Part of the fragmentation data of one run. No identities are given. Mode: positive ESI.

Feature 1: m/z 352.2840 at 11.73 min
- VS over 70%: 352.284
- S 30 to 70%: 126.127 166.159 212.164 252.195
- M 10 to 30%: 81.070 220.171
- W up to 10%: 79.054 82.065 93.070 94.065 95.085 96.080 107.085 109.101 114.127 154.122 180.139 240.159 334.273

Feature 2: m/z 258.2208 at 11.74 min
- VS over 70%: 148.112
- S 30 to 70%: 106.065 258.221
- W up to 10%: 95.085 109.101 123.117 160.112

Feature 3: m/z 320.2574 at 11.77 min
- VS over 70%: 288.231 320.258
- S 30 to 70%: 148.112
- M 10 to 30%: 99.080 202.159 256.205
- W up to 10%: 75.044 93.069 94.065 97.101 106.065 107.085 111.116 118.064 121.101 129.091 146.096 158.096 160.112 163.148 172.112 184.111 195.173 198.127 216.175 244.170 259.192

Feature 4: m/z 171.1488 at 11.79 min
- VS over 70%: 171.149
- S 30 to 70%: 89.071
- M 10 to 30%: 83.085
- W up to 10%: 125.946

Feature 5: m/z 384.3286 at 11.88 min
- VS over 70%: 81.070 95.085 319.299
- S 30 to 70%: 83.086 97.101 109.101 121.101 301.289 336.326 384.329
- M 10 to 30%: 79.054 93.070 100.076 105.070 107.085 111.081 111.117 114.091 119.086 123.117 133.101 135.117 147.116 149.132 161.133 175.148 367.301
- W up to 10%: 137.133

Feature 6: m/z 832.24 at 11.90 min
- VS over 70%: 299.061 355.069
- S 30 to 70%: 91.057 167.055 239.094 285.008
- M 10 to 30%: 149.045 221.084 225.043 281.050 344.976 359.029 415.035
- W up to 10%: 114.073 262.709 268.977 295.102 373.079 392.016 429.086

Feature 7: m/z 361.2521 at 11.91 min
- VS over 70%: 361.252
- M 10 to 30%: 97.101 249.128 264.150
- W up to 10%: 75.926 141.070 150.120 207.116 221.133 232.125 236.155 245.871 247.148 263.142 265.158 343.067 346.057

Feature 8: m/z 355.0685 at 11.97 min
- VS over 70%: 91.057 285.009 355.069
- M 10 to 30%: 268.978
- W up to 10%: 89.017 103.076 114.073 259.727 266.998 285.039 303.020

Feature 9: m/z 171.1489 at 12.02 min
- VS over 70%: 89.071 171.149
- M 10 to 30%: 83.085
- W up to 10%: 160.364

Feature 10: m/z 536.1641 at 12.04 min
- VS over 70%: 299.061
- S 30 to 70%: 167.055
- M 10 to 30%: 91.057 149.045 281.050 344.976 415.036
- W up to 10%: 221.084 223.063 225.043 239.094 266.998 283.030 322.075 359.028 447.345 503.107

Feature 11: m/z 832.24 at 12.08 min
- VS over 70%: 299.061 355.069
- S 30 to 70%: 91.057 239.094 285.009
- M 10 to 30%: 149.045 167.055 221.084 225.043 281.051 344.977 359.028 415.037
- W up to 10%: 114.073 227.022 268.978 283.029 303.018 313.274 324.987 341.017 342.998 373.081 418.994 429.088 447.348 489.050 503.101

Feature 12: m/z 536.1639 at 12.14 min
- VS over 70%: 299.060
- M 10 to 30%: 149.044 167.055 281.051 415.037
- W up to 10%: 91.057 97.132 99.961 113.093 187.233 225.044 239.094 283.029 285.009 344.974 503.113

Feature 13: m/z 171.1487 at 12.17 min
- VS over 70%: 171.149
- S 30 to 70%: 89.071
- M 10 to 30%: 83.086

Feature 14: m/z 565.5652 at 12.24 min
- VS over 70%: 282.276 283.282 310.305 311.313
- M 10 to 30%: 281.294 299.304 300.308 309.325 327.337 328.340
- W up to 10%: 76.039 112.098 282.304 305.270 326.271 344.279 358.729 377.119

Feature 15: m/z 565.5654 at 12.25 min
- VS over 70%: 282.278 310.309
- M 10 to 30%: 281.294 299.305 309.325 327.336 565.566
- W up to 10%: 547.556

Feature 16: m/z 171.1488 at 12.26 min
- VS over 70%: 89.071 171.149
- M 10 to 30%: 83.085
- W up to 10%: 147.968

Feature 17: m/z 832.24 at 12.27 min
- VS over 70%: 299.061 355.069
- S 30 to 70%: 91.057 167.055 225.042 239.095 285.009 359.028
- M 10 to 30%: 149.045 221.085 281.051 344.975 415.035 418.995
- W up to 10%: 95.086 114.073 267.000 268.978 283.030 303.018 324.987 373.079 398.999 429.089 447.343 467.695 503.101 538.180

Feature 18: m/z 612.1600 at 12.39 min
- VS over 70%: 299.061
- S 30 to 70%: 223.063 225.043 355.069
- M 10 to 30%: 91.057 281.050 285.009 297.082
- W up to 10%: 114.073 149.044 167.055 227.022 239.095 268.977 283.030 287.008 356.068 357.068 371.100 373.080 447.344

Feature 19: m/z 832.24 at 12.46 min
- VS over 70%: 299.061 355.069
- S 30 to 70%: 91.057 239.095 285.009
- M 10 to 30%: 149.045 167.055 221.084 225.042 281.051 344.976 359.028
- W up to 10%: 75.026 81.070 114.073 173.133 268.976 281.082 283.030 303.019 313.272 373.082 415.035 418.995 429.087

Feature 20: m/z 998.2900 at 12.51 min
- VS over 70%: 91.057 285.009 299.061 355.069 359.028
- S 30 to 70%: 429.087
- M 10 to 30%: 149.045 167.055 223.063 225.042 239.095 281.050 371.100
- W up to 10%: 114.073 180.144 186.947 227.024 268.976 283.030 297.085 303.021 307.248 324.988 341.018 342.995 373.079 415.034 445.118

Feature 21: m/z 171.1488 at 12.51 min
- VS over 70%: 89.071 171.149
- M 10 to 30%: 83.085

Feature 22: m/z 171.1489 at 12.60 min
- VS over 70%: 171.149
- S 30 to 70%: 89.071
- M 10 to 30%: 83.086

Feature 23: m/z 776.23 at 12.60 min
- VS over 70%: 91.057 285.009 299.061 355.070
- S 30 to 70%: 167.055 225.043 359.028
- M 10 to 30%: 149.045 223.064 268.978 281.051 371.102 429.088
- W up to 10%: 114.073 227.022 239.094 266.999 283.030 297.082 303.019 324.986 341.018 342.997 344.976 373.080 415.036 445.121 447.344

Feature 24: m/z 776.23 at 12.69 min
- VS over 70%: 285.009 299.061 355.069
- S 30 to 70%: 91.057 359.028
- M 10 to 30%: 149.045 167.055 223.063 225.043 281.050 371.101 429.088
- W up to 10%: 114.073 225.063 239.094 266.998 268.978 283.029 297.081 303.020 324.985 341.018 342.998 344.976 373.079 415.038 445.119 503.105

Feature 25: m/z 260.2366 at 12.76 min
- VS over 70%: 260.237
- M 10 to 30%: 97.101 106.065
- W up to 10%: 83.085 94.065 111.117 134.096 148.112 150.128

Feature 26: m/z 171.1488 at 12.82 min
- VS over 70%: 89.071 171.149
- M 10 to 30%: 83.086
- W up to 10%: 166.209

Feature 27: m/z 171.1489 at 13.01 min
- VS over 70%: 89.071 171.149
- M 10 to 30%: 83.086

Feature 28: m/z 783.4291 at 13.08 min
- VS over 70%: 783.429
- S 30 to 70%: 555.220
- M 10 to 30%: 329.027
- W up to 10%: 90.975 158.963 168.953 198.962 226.951 228.976 270.985 273.180 286.979 288.996 453.283

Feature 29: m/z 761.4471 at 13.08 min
- VS over 70%: 535.432
- M 10 to 30%: 325.233 551.249
- W up to 10%: 89.060 90.976 158.964 195.003 226.951 230.993 249.004 285.241 533.231 577.445 761.450

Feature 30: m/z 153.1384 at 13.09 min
- VS over 70%: 89.002 153.138
- M 10 to 30%: 98.007 101.011 112.018 117.959
- W up to 10%: 79.997 84.011 88.004 88.952 92.006 100.014 102.022 107.001 111.968 115.964 118.967 129.979 130.016 135.970 140.975

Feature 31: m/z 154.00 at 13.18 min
- VS over 70%: 84.960 90.001 112.966
- S 30 to 70%: 89.002 99.006 101.011
- M 10 to 30%: 89.951 98.007 113.016 113.964 117.959 119.957 130.977 130.989
- W up to 10%: 80.995 89.962 90.947 99.987 102.970 111.968 112.018 118.943 130.966 131.974 137.967 140.951 141.959 148.977

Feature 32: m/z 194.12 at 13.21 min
- VS over 70%: 194.117
- S 30 to 70%: 135.044
- M 10 to 30%: 111.968
- W up to 10%: 81.935 82.933 84.960 88.952 107.049 115.940 116.949 117.956 118.954 123.969 125.964 129.956 129.978 130.016 138.956 141.970 146.974 147.956 147.967 147.976 149.060 155.975 170.959 170.973 170.990

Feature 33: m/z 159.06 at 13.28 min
- VS over 70%: 128.951
- S 30 to 70%: 135.945 146.961 153.956
- M 10 to 30%: 76.928 88.968 89.940 90.948 105.935 107.950 117.960 125.961
- W up to 10%: 76.933 94.943 96.972 99.044 103.942 108.958 112.967 113.964 114.055 117.055 117.935 123.945 125.002 131.974 135.970 142.967

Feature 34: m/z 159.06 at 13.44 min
- VS over 70%: 128.951
- S 30 to 70%: 90.948 135.945 146.961 153.956
- M 10 to 30%: 76.928 88.968 89.940 105.935 107.950 117.959 125.961
- W up to 10%: 76.933 90.976 94.943 96.972 99.044 106.979 108.958 112.966 113.963 114.055 117.054 117.935 117.990 123.945 135.970 136.001

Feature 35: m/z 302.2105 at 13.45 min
- VS over 70%: 237.908
- S 30 to 70%: 84.960 302.210
- M 10 to 30%: 219.899
- W up to 10%: 76.921 95.085 204.008 224.898 234.896 267.121 295.065

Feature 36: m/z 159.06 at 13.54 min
- VS over 70%: 128.950
- S 30 to 70%: 135.945 146.961 153.956
- M 10 to 30%: 88.968 89.940 90.947 105.935 107.950 125.961
- W up to 10%: 76.928 76.933 95.085 99.044 103.942 106.978 108.958 112.966 113.059 113.963 114.055 117.054 117.934 117.960 117.990 123.945 131.974 136.001
